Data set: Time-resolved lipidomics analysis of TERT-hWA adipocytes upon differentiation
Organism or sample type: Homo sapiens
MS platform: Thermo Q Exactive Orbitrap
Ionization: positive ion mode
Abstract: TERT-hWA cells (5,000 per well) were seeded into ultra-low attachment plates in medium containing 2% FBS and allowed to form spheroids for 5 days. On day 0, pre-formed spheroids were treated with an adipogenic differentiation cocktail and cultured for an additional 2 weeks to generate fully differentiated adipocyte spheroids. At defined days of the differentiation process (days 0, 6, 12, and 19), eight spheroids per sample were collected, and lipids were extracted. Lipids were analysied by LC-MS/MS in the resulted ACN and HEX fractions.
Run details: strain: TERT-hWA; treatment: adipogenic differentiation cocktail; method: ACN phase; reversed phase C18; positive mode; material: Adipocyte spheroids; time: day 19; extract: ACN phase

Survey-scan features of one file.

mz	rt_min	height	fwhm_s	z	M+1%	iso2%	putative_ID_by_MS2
746.607	12.60	5.0e5	44	1	50	11
652.553	12.65	4.9e5	14	1	49	-
657.508	12.65	4.4e5	14	1	62	16
626.537	12.83	4.4e5	25	1	39	8
631.492	12.83	3.8e5	22	1	42	12
811.670	12.83	2.4e5	44	-	-	-	C47H92N2O6P+
746.571	12.92	5.2e5	19	1	47	12
788.618	13.01	2.8e6	38	1	50	13	PC 36:1, C44H86NO8P [M+H]+
810.600	13.01	2.2e5	38	1	48	-
548.505	13.14	1.6e7	16	1	40	8	C35H66NO3+
569.434	13.14	6.5e6	19	1	38	9
576.536	13.14	5.1e6	19	1	41	8
553.460	13.14	2.1e6	19	1	40	8
475.416	13.14	5.8e5	16	1	35	-
562.521	13.14	2.9e5	19	1	36	-
531.478	13.14	2.6e5	19	1	37	-
758.223	13.24	9.2e6	13	1	72	57
565.568	13.50	6.5e6	16	1	39	8	C36H73N2O2+
587.550	13.50	3.7e6	16	1	39	8
610.626	13.50	2.2e6	19	1	41	9
666.688	13.50	3.9e5	16	1	49	-
643.528	13.50	3.4e5	16	1	45	-
603.523	13.50	3.3e5	16	1	35	-
638.573	13.50	2.8e5	16	1	38	-
617.513	13.59	4.4e5	16	1	38	-
818.190	13.59	1.9e5	21	-	-	-
612.557	13.63	2.2e5	16	1	48	-	C37H74NO5+
730.576	13.68	3.7e5	19	1	49	-
591.497	13.72	2.1e5	16	1	42	-
698.256	13.86	6.8e6	16	1	68	49
726.287	13.86	1.9e5	13	-	-	-
654.568	14.17	3.0e6	13	1	42	10	TG 36:1, C39H72O6 [M+NH4]+
659.523	14.17	2.3e6	16	1	44	11
813.686	14.17	1.1e6	46	1	50	-	SM 42:2;O2, C47H93N2O6P [M+H]+
675.497	14.17	8.0e5	16	1	43	12
682.599	14.17	6.7e5	16	1	46	-
628.552	14.26	2.4e5	16	1	48	-	C37H70O6 [M+NH4]+
633.508	14.26	1.9e5	13	1	38	-
832.242	14.39	2.7e6	13	1	77	65
647.460	14.44	4.1e6	14	1	47	11
787.670	14.70	3.9e5	48	1	54	-
772.275	15.02	2.8e6	16	1	73	58
593.599	15.06	1.1e6	21	1	45	10
615.581	15.06	6.7e5	21	1	46	9
638.657	15.06	3.4e5	24	1	41	-
906.261	15.37	7.1e5	13	1	81	72
682.599	15.50	8.3e5	27	1	42	11	TG 38:1, C41H76O6 [M+NH4]+
687.555	15.50	6.3e5	29	1	46	13	C41H76O6 [M+Na]+
703.528	15.50	2.0e5	27	1	49	-
656.584	15.68	3.0e5	16	1	42	-	C39H74O6 [M+NH4]+
661.539	15.68	2.3e5	16	1	36	-
846.294	16.04	4.9e5	16	1	84	68
815.701	16.08	4.5e5	59	-	-	-	SM 42:1;O2, C47H95N2O6P [M+H]+
430.244	16.08	2.0e5	949	-	-	-
816.705	16.21	2.4e5	54	-	-	-
980.280	16.30	2.6e5	14	1	97	86
710.631	16.49	2.0e5	22	1	52	-
1055.299	17.16	2.0e5	13	1	91	58
823.680	18.35	5.2e5	16	1	61	17
818.724	18.35	5.1e5	16	1	51	-
839.654	18.35	1.9e5	13	1	51	-
792.709	18.53	6.5e5	16	1	58	17
797.664	18.53	6.4e5	19	1	58	17
813.638	18.53	2.2e5	16	1	47	-
851.711	19.37	4.2e5	19	1	57	22
846.756	19.42	4.2e5	16	1	61	-	TG 50:3, C53H96O6 [M+NH4]+
820.740	19.55	2.2e6	16	1	57	18	TG 48:2, C51H94O6 [M+NH4]+
825.695	19.55	2.0e6	16	1	59	17
841.669	19.55	6.1e5	16	1	59	20
634.877	19.60	4.4e5	892	-	-	-
430.915	19.64	1.4e6	921	-	-	-
702.865	19.64	3.3e5	876	-	-	-
705.583	19.64	1.9e5	21	1	37	-
794.724	19.68	6.5e5	19	1	56	14
799.680	19.68	5.7e5	19	1	55	17
351.100	19.91	2.8e5	908	-	-	-
905.758	20.57	1.9e5	19	1	64	-
900.803	20.57	1.9e5	19	1	61	-
848.771	20.61	1.5e6	16	1	63	18	TG 50:2, C53H98O6 [M+NH4]+
853.727	20.61	1.4e6	16	1	58	19	C53H98O6 [M+Na]+
869.700	20.61	4.0e5	16	1	58	26
874.787	20.70	3.6e5	19	1	56	-
760.823	20.70	2.1e5	895	1	20	-
879.742	20.75	3.3e5	21	1	55	18
822.755	20.79	1.1e6	16	1	55	15	TG 48:1, C51H96O6 [M+NH4]+
827.711	20.79	1.0e6	16	1	58	18	C51H96O6 [M+Na]+
843.685	20.79	2.9e5	16	1	53	-
566.890	20.88	6.4e5	905	-	-	-
796.740	20.97	3.1e5	16	1	55	-	TG 46:0, C49H94O6 [M+NH4]+
801.695	20.97	2.6e5	16	1	57	-
556.861	21.01	4.3e5	916	-	-	-
498.902	21.06	9.5e5	911	-	-	-
770.852	21.10	2.3e5	860	-	-	-
902.818	21.50	2.9e5	21	1	60	26	TG 54:3, C57H104O6 [M+NH4]+
907.774	21.50	2.7e5	21	1	69	-
876.803	21.63	5.3e5	21	1	64	21	TG 52:2, C55H102O6 [M+NH4]+
881.758	21.63	4.7e5	19	1	70	21	C55H102O6 [M+Na]+
624.848	21.67	3.4e5	911	-	-	-
850.787	21.85	4.9e5	16	1	58	17
855.742	21.85	4.7e5	19	1	53	18
692.836	22.03	2.7e5	898	-	-	-
829.727	22.12	2.4e5	16	1	49	-
824.770	22.12	2.4e5	19	1	67	-
317.115	23.31	2.1e5	913	-	-	-
354.286	26.35	4.7e5	840	-	-	-
319.225	26.35	2.0e5	885	-	-	-
548.505	27.06	3.6e6	545	-	-	-	C35H66NO3+
550.511	27.06	2.9e5	442	-	-	-
308.280	27.10	3.5e5	1297	-	-	-
328.082	27.10	2.6e5	762	-	-	-
283.264	27.14	4.3e5	1397	-	-	-	C18H35O2+
267.196	27.14	3.0e5	1037	1	19	-
251.047	27.19	4.4e5	853	-	-	-
363.172	27.23	2.0e5	818	-	-	-
371.316	27.32	8.3e5	741	-	-	-	C22H43O4+
330.009	27.32	2.9e5	829	-	-	-
391.285	27.36	8.6e6	834	1	27	-
279.159	27.36	7.2e6	837	-	-	-	C16H23O4+
327.008	27.36	2.9e6	840	-	-	-
284.962	27.36	1.5e6	505	-	-	-	C6H12Cl3O4P [M+H]+
331.002	27.36	8.7e5	840	-	-	-
549.508	27.41	1.4e6	505	-	-	-
259.191	27.41	5.2e5	861	-	-	-
545.340	27.41	3.7e5	593	1	41	-
419.316	27.45	6.0e5	659	-	-	-	C26H43O4+
287.222	27.45	4.7e5	669	-	-	-
251.186	27.50	6.6e5	1222	-	-	-	C12H27O5+
297.243	27.54	3.1e5	895	-	-	-
512.417	27.54	3.1e5	1181	-	-	-	C26H58NO8+
393.290	27.59	2.2e5	278	-	-	-
330.900	27.59	1.9e5	413	-	-	-
378.249	27.63	3.6e5	807	-	-	-
255.159	27.63	3.0e5	693	-	-	-
478.390	27.63	2.9e5	555	-	-	-
318.191	27.72	2.1e5	823	-	-	-
363.253	27.80	1.9e5	704	-	-	-
265.217	27.80	1.9e5	829	-	-	-
277.129	27.94	5.7e5	861	-	-	-	C12H21O7+
372.320	27.94	2.0e5	661	-	-	-
313.144	27.98	3.1e6	893	-	-	-	C19H20O4 [M+H]+
329.005	27.98	2.8e6	879	-	-	-
280.163	27.98	1.3e6	799	-	-	-
288.956	27.98	4.8e5	505	-	-	-
424.364	28.03	3.5e5	1155	-	-	-
262.913	28.03	2.0e5	365	-	-	-
286.959	28.16	1.4e6	508	-	-	-
438.380	28.20	6.1e5	1314	-	-	-	C23H52NO6+
273.185	28.20	3.3e5	762	-	-	-
294.155	28.20	1.9e5	794	-	-	-
327.078	28.25	1.3e6	805	-	-	-
314.147	28.25	6.8e5	829	-	-	-
369.125	28.25	6.8e5	773	-	-	-	C21H22O4P+
361.223	28.25	3.9e5	728	-	-	-	Tributyl citrate, C18H32O7 [M+H]+
313.193	28.29	5.5e5	845	-	-	-
492.406	28.38	4.9e5	558	-	-	-	C30H54NO4+
526.432	28.38	4.3e5	1357	-	-	-	C27H60NO8+
331.203	28.60	2.5e5	646	-	-	-
289.274	28.86	2.6e5	895	-	-	-
304.249	28.99	7.4e5	693	-	-	-
468.390	28.99	3.6e5	1192	-	-	-
272.186	29.04	2.4e5	871	-	-	-
482.406	29.30	5.2e5	1173	-	-	-	C25H56NO7+
271.146	29.30	4.2e5	733	-	-	-
264.254	29.44	2.3e5	1000	-	-	-
570.459	29.97	3.1e5	1115	-	-	-	C29H64NO9+
556.443	29.97	2.3e5	1257	-	-	-
410.857	30.67	2.7e5	1255	-	-	-
275.259	30.72	2.9e5	973	-	-	-
269.136	30.72	2.3e5	784	-	-	-
553.460	30.76	7.7e5	510	-	-	-
614.485	30.94	2.3e5	1099	-	-	-
554.463	31.11	3.4e5	510	-	-	-
311.147	31.29	2.0e5	933	-	-	-
309.204	31.33	2.6e5	831	-	-	-
399.230	31.38	3.1e5	794	-	-	-
251.001	31.38	2.2e5	725	-	-	-
546.832	31.42	1.9e5	270	-	-	-
330.220	31.60	2.6e5	1319	-	-	-
425.215	31.60	1.9e5	1128	-	-	-
478.845	31.69	2.3e5	1257	-	-	-
342.869	31.69	2.1e5	1090	-	-	-
328.012	31.77	3.1e5	813	-	-	-
441.298	31.95	3.5e5	1141	1	33	-
540.448	31.95	2.2e5	1082	-	-	-
414.270	31.99	1.1e6	1271	1	16	-
267.172	32.08	3.8e5	1252	-	-	-
302.145	32.13	4.4e5	967	-	-	-
413.267	32.30	4.3e6	1297	-	-	-
311.929	32.30	2.3e5	949	-	-	-
335.126	32.35	1.2e6	1107	-	-	-
267.121	32.35	1.9e5	733	-	-	-
291.253	32.39	2.2e5	1123	-	-	-
327.142	32.39	1.9e5	733	-	-	-
393.299	32.43	3.6e5	1303	-	-	-
350.987	32.43	2.4e5	744	-	-	-
383.205	32.48	7.0e5	1241	-	-	-	C18H32NaO7+
336.129	32.48	2.7e5	1077	-	-	-
271.116	32.48	2.1e5	757	-	-	-
301.141	32.52	2.4e6	1053	-	-	-
272.942	32.52	3.8e5	418	-	-	-
